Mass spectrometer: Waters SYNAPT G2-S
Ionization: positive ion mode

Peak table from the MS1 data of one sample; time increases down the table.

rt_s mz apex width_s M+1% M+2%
737 903.695 9.7e2 27 37 -
737 689.482 9.5e2 13 - -
737 908.801 5.5e2 8 - -
737 734.546 4.2e2 30 - -
737 233.078 3.9e2 18 - -
737 952.819 3.7e2 6 - -
738 776.542 6.7e2 25 - -
738 720.524 5.5e2 27 - -
738 913.753 5.2e2 13 - -
739 790.575 1.0e3 44 - -
739 702.537 5.4e2 23 - -
739 354.285 4.9e2 25 - -
739 633.506 4.6e2 24 - -
739 673.502 4.3e2 12 - -
739 550.420 4.1e2 21 - -
739 684.577 3.9e2 55 - -
739 775.589 3.7e2 16 - -
740 503.110 5.3e2 5 - -
740 698.593 5.1e2 15 - -
740 790.599 4.9e2 18 - -
740 236.168 3.9e2 24 - -
741 536.166 4.4e3 6 52 40
741 719.521 1.1e3 29 - -
741 733.532 8.9e2 5 - -
741 281.052 8.6e2 5 - -
741 519.139 6.0e2 4 - -
741 871.653 5.4e2 8 - -
741 816.601 4.9e2 12 - -
741 694.550 4.6e2 59 - -
741 458.275 3.7e2 86 - -
741 600.469 3.6e2 19 - -
742 717.508 1.1e3 14 42 -
742 913.746 8.8e2 16 - -
742 903.706 6.5e2 6 - -
742 701.531 4.8e2 28 - -
742 542.567 4.5e2 10 - -
742 557.409 4.5e2 48 - -
742 773.565 3.6e2 8 - -
744 638.609 1.1e3 12 51 -
744 682.512 7.0e2 56 - -
744 703.550 5.8e2 18 - -
744 605.489 4.9e2 35 - -
744 706.520 4.0e2 10 - -
745 971.732 6.4e3 55 - -
745 489.287 9.1e2 29 - -
745 914.681 4.5e2 28 - -
745 506.188 3.6e2 29 - -
746 789.606 5.9e2 7 - -
746 726.540 5.5e2 15 - -
746 833.242 4.6e2 48 - -
746 978.838 4.1e2 16 - -
746 720.532 3.9e2 20 - -
746 931.762 3.6e2 13 - -
746 944.705 3.5e2 22 - -
747 732.512 1.3e3 83 - -
747 506.318 7.9e2 23 - -
747 791.579 6.1e2 10 - -
747 734.540 6.0e2 5 - -
747 476.407 4.2e2 4 - -
748 929.722 1.7e3 91 - -
748 747.551 8.1e2 9 51 42
748 731.524 4.8e2 37 - -
748 931.729 4.4e2 8 - -
749 517.335 5.9e2 25 - -
749 712.608 4.3e2 56 - -
749 181.116 3.9e2 36 - -
749 556.445 3.7e2 31 - -
749 999.763 3.5e2 47 - -
750 733.538 1.1e3 25 - -
750 1001.811 4.8e2 25 - -
750 311.295 4.8e2 19 - -
750 700.573 4.2e2 14 - -
750 664.511 4.1e2 39 - -
750 816.577 3.7e2 8 - -
751 782.569 1.5e3 49 - -
751 814.592 6.0e2 35 - -
751 691.491 5.9e2 44 - -
751 743.524 5.1e2 30 - -
751 1053.826 4.3e2 13 - -
752 677.511 7.2e2 44 - -
752 943.698 6.8e2 23 - -
752 910.797 3.7e2 10 - -
753 885.716 1.3e3 81 - -
753 782.601 7.6e2 22 58 -
753 747.558 7.4e2 9 - -
753 598.630 4.4e2 17 - -
753 746.549 4.4e2 6 - -
753 745.542 4.2e2 10 - -
753 909.781 4.0e2 13 - -
753 719.541 3.8e2 6 - -
753 887.723 3.6e2 52 - -
754 901.690 3.2e3 102 - -
754 930.725 1.2e3 71 - -
754 539.384 5.2e2 11 - -
754 1052.822 5.2e2 14 - -
754 706.504 5.1e2 39 - -
754 526.435 3.6e2 10 - -
755 780.591 7.8e2 22 124 -
755 793.605 4.4e2 11 - -
755 820.565 4.4e2 52 - -
755 291.141 3.7e2 52 - -
755 656.494 3.6e2 26 - -
756 665.389 5.0e2 56 - -
756 820.648 4.7e2 26 - -
756 904.698 3.9e2 37 - -
757 780.599 7.4e2 8 132 -
757 705.515 6.2e2 19 - -
757 783.574 5.8e2 14 53 -
757 1085.811 4.8e2 12 - -
757 717.564 4.7e2 42 - -
757 217.105 4.4e2 36 - -
757 839.285 3.6e2 6 - -
758 789.599 7.0e2 26 - -
758 645.463 6.7e2 19 - -
758 827.626 5.4e2 44 - -
758 793.583 5.2e2 6 - -
758 666.638 4.7e2 30 - -
758 931.735 4.6e2 16 - -
760 908.791 1.1e3 64 - -
760 1040.786 1.0e3 17 74 -
760 726.536 7.2e2 28 - -
760 733.512 6.2e2 18 - -
760 601.433 5.5e2 10 - -
760 715.488 5.0e2 9 - -
760 781.595 4.9e2 23 - -
760 1084.811 4.4e2 19 - -
760 442.301 4.3e2 54 - -
760 777.541 3.9e2 45 - -
760 815.607 3.7e2 15 - -
760 773.570 3.6e2 25 - -
760 795.611 3.5e2 7 - -
761 759.560 4.6e2 60 - -
761 748.562 3.7e2 18 - -
762 556.405 1.1e3 32 - -
762 1041.775 9.4e2 7 35 -
762 1014.769 5.8e2 7 66 -
762 402.358 5.2e2 40 - -
762 914.755 4.8e2 12 - -
762 656.582 4.6e2 41 - -
762 614.481 4.2e2 28 - -
762 728.605 3.8e2 18 - -
762 656.545 3.5e2 25 - -
763 970.740 8.3e2 20 - -
763 790.598 5.3e2 18 - -
763 686.553 4.7e2 7 - -
763 714.590 4.5e2 11 - -
763 354.283 4.4e2 19 - -
763 635.493 4.4e2 9 - -
763 666.645 4.1e2 13 - -
764 601.437 5.8e2 32 - -
764 787.588 4.2e2 19 - -
764 834.242 4.1e2 68 - -
764 732.525 3.8e2 12 - -
764 922.770 3.8e2 19 - -
765 902.693 2.0e3 114 43 -
765 721.515 5.2e2 12 - -
765 738.582 4.7e2 18 - -
766 885.716 1.3e3 20 66 -
766 677.475 5.4e2 30 - -
766 870.653 5.3e2 30 50 -
766 792.670 4.0e2 24 - -
766 692.496 3.6e2 9 - -
767 930.728 1.2e3 7 - -
767 881.765 1.0e3 24 - -
767 258.279 7.0e2 42 - -
767 903.683 6.0e2 6 - -
767 523.473 5.1e2 17 - -
767 291.142 4.5e2 10 - -
767 626.659 4.4e2 40 - -
767 517.430 4.2e2 18 - -
767 522.385 4.2e2 16 - -
767 944.703 4.0e2 28 - -
768 686.558 1.1e3 7 40 -
768 462.291 7.2e2 24 - -
768 970.745 6.6e2 6 - -
768 1002.818 4.3e2 45 - -
768 351.099 4.0e2 37 - -
768 488.395 3.9e2 41 - -
768 691.511 3.8e2 7 - -
768 268.264 3.6e2 57 - -
769 996.755 1.8e3 16 - -
769 1040.775 7.4e2 15 - -
769 734.534 6.0e2 28 - -
770 951.809 1.4e3 8 45 -
770 504.440 6.0e2 5 - -
770 738.570 5.9e2 30 - -
770 773.625 4.2e2 60 - -
770 820.652 4.0e2 15 - -
770 973.663 3.8e2 15 - -
770 658.515 3.8e2 17 - -
770 820.615 3.8e2 38 - -
770 806.567 3.6e2 12 - -
771 778.576 7.2e2 25 - -
771 954.736 6.3e2 14 - -
771 199.180 5.1e2 26 - -
771 662.497 4.5e2 23 - -
771 785.570 4.4e2 15 - -
771 520.411 4.4e2 5 - -
771 817.584 4.2e2 20 - -
771 482.456 4.2e2 5 - -
